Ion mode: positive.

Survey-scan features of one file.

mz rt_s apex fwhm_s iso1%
112.971 741 1.2e1 12 -
153.137 741 1.1e1 21 -
183.941 741 7.1e0 8 -
137.976 742 2.2e1 23 -
133.938 742 1.1e1 9 -
100.968 743 2.9e1 33 -
293.904 743 1.3e1 7 -
119.969 743 1.1e1 8 -
124.970 743 6.5e0 6 -
398.407 744 1.8e1 7 -
119.964 744 9.1e0 16 -
102.134 744 5.1e0 15 -
366.332 744 4.8e0 7 -
114.970 745 1.9e1 8 -
157.006 745 6.8e0 12 -
102.100 746 6.9e0 6 -
224.011 747 9.1e0 5 -
171.158 748 8.1e0 9 -
121.969 748 4.1e0 8 -
291.908 749 1.4e1 9 -
556.459 749 1.0e1 5 -
130.969 749 7.1e0 11 -
128.040 749 7.1e0 7 -
102.134 749 5.1e0 15 -
291.903 750 1.0e1 10 -
174.967 750 7.1e0 11 -
183.937 750 4.9e0 9 -
112.968 751 1.0e1 17 -
600.503 751 5.1e0 10 -
241.903 752 1.7e1 10 -
100.110 752 6.1e0 14 -
111.526 753 1.6e1 14 -
112.526 753 1.1e1 7 -
101.108 753 5.9e0 8 -
142.968 753 4.7e0 5 -
108.525 754 9.1e0 8 -
103.970 755 1.1e1 15 -
183.928 755 6.1e0 9 -
184.939 756 1.2e1 11 -
154.978 756 1.2e1 17 -
128.960 756 8.1e0 8 -
172.997 756 7.1e0 7 -
108.973 756 4.7e0 7 -
498.429 756 4.1e0 8 -
297.104 757 2.6e1 14 -
100.405 757 6.1e0 6 -
276.070 758 2.2e1 11 -
381.109 758 1.7e1 9 -
142.999 759 2.1e1 12 -
153.973 759 7.4e0 10 -
335.302 759 5.1e0 7 -
206.102 760 7.1e0 6 -
182.974 761 3.1e1 29 -
252.874 761 1.7e1 19 -
106.914 761 7.1e0 21 -
223.079 761 7.1e0 11 -
161.982 761 6.1e0 10 -
186.991 762 2.7e1 10 -
114.965 762 1.2e1 26 -
153.137 762 9.1e0 5 -
118.970 762 6.1e0 7 -
102.961 762 4.1e0 9 -
424.386 762 4.1e0 7 -
137.972 763 1.7e1 11 -
241.903 763 1.6e1 6 -
366.335 763 7.1e0 5 -
100.965 765 1.6e1 20 -
102.099 765 6.1e0 7 -
186.937 766 1.0e1 15 -
109.519 766 5.1e0 17 -
108.915 767 9.1e0 11 -
158.970 768 1.5e1 6 -
125.973 769 9.2e0 7 -
102.963 769 5.1e0 11 -
112.973 770 7.1e0 7 -
124.968 770 7.1e0 9 -
102.979 770 4.4e0 8 -
221.103 770 4.1e0 6 -
141.976 771 3.0e1 6 -
135.979 771 1.1e1 11 -
153.967 771 9.0e0 16 -
135.939 773 6.8e0 10 -
183.935 773 6.1e0 8 -
179.003 773 5.1e0 7 -
135.980 774 2.1e1 26 -
119.968 774 1.7e1 30 -
118.966 774 7.1e0 6 -
149.946 775 1.6e1 53 -
528.447 775 5.1e0 8 -
144.972 776 1.1e1 7 -
109.523 776 7.1e0 9 -
133.940 776 5.1e0 8 -
141.970 777 2.7e1 12 -
140.961 777 1.2e1 11 -
284.923 777 1.2e1 8 -
154.979 777 1.2e1 29 -
185.941 777 1.1e1 8 -
339.178 777 1.1e1 4 -
124.973 777 6.1e0 10 -
156.996 778 1.5e1 13 -
232.187 778 1.0e1 7 -
186.990 779 3.3e1 10 -
252.873 779 1.3e1 9 -
297.105 779 1.3e1 6 -
161.982 779 6.1e0 10 -
440.380 779 5.4e0 9 -
100.362 779 3.0e0 9 -
766.584 780 1.5e1 6 -
723.550 780 1.5e1 9 -
293.892 780 7.7e0 6 -
101.079 782 2.8e1 20 -
141.998 782 1.6e1 12 -
103.968 782 7.1e0 4 -
128.045 783 6.1e0 9 -
187.935 784 1.2e1 6 -
184.937 784 1.2e1 14 -
100.969 785 1.3e1 7 -
313.921 785 1.1e1 14 -
102.138 785 4.1e0 13 -
678.526 786 2.7e1 8 -
142.997 786 2.0e1 9 -
183.977 786 8.1e0 7 -
634.501 788 2.8e1 8 -
102.513 788 1.2e1 36 -
172.996 788 9.4e0 7 -
113.021 788 9.1e0 15 -
617.470 788 8.1e0 7 -
250.883 789 1.7e1 23 -
614.515 789 1.4e1 7 -
118.971 789 1.2e1 10 -
102.016 789 8.1e0 14 -
186.932 789 6.9e0 6 -
634.492 790 3.0e1 12 -
108.972 790 7.1e0 6 -
590.455 791 2.9e1 9 -
245.893 791 2.4e1 7 -
158.972 791 1.7e1 9 -
604.480 791 9.1e0 8 -
135.940 791 6.1e0 13 -
179.082 793 7.1e0 7 -
137.976 794 1.4e1 12 -
224.007 794 1.0e1 12 -
156.996 794 1.0e1 9 -
133.940 794 9.1e0 8 -
188.995 794 6.1e0 6 -
284.930 795 7.4e0 14 -
153.976 795 6.1e0 7 -
516.423 796 8.1e0 6 -
186.994 797 2.5e1 12 -
245.897 797 2.3e1 7 -
283.288 797 1.3e1 6 -
281.068 798 1.0e1 13 -
658.540 799 1.2e1 10 -
149.035 799 9.1e0 9 -
703.582 800 9.1e0 9 -
338.358 800 4.1e0 8 -
252.875 801 1.5e1 6 -
109.979 801 4.1e0 13 -
103.963 802 8.0e0 7 -
244.907 802 7.1e0 12 -
391.305 804 1.2e1 8 -
171.167 804 5.2e0 5 -
526.472 804 5.1e0 7 -
102.099 805 7.1e0 6 -
186.000 805 7.1e0 15 -
111.982 805 6.1e0 7 -
124.967 805 6.1e0 8 -
110.980 805 4.1e0 11 -
186.937 806 5.7e0 9 -
102.967 806 5.1e0 9 -
186.991 807 2.6e1 22 -
187.939 808 1.4e1 14 -
183.978 808 9.1e0 10 -
715.248 809 9.1e0 7 -
282.299 810 2.0e1 15 -
143.001 811 2.0e1 17 -
111.125 811 1.7e1 4 -
256.918 811 7.5e0 7 -
100.246 811 5.1e0 7 -
187.997 811 4.1e0 19 -
482.860 811 3.0e0 7 -
639.315 813 2.3e1 7 -
112.973 813 8.1e0 8 -
252.876 814 1.6e1 11 -
100.478 814 5.2e0 10 -
141.975 815 3.2e1 13 -
100.275 815 5.1e0 10 -
137.974 816 1.4e1 40 -
482.417 816 6.7e0 6 -
149.943 817 1.9e1 29 -
139.996 818 3.3e1 36 -
112.524 818 1.3e1 4 -
108.522 819 1.4e1 17 -
149.037 819 1.3e1 10 -
108.914 819 1.0e1 7 -
154.980 819 9.9e0 12 -
103.970 819 9.2e0 12 -
119.962 819 9.1e0 6 -
179.084 819 7.1e0 14 -
186.934 819 6.9e0 9 -
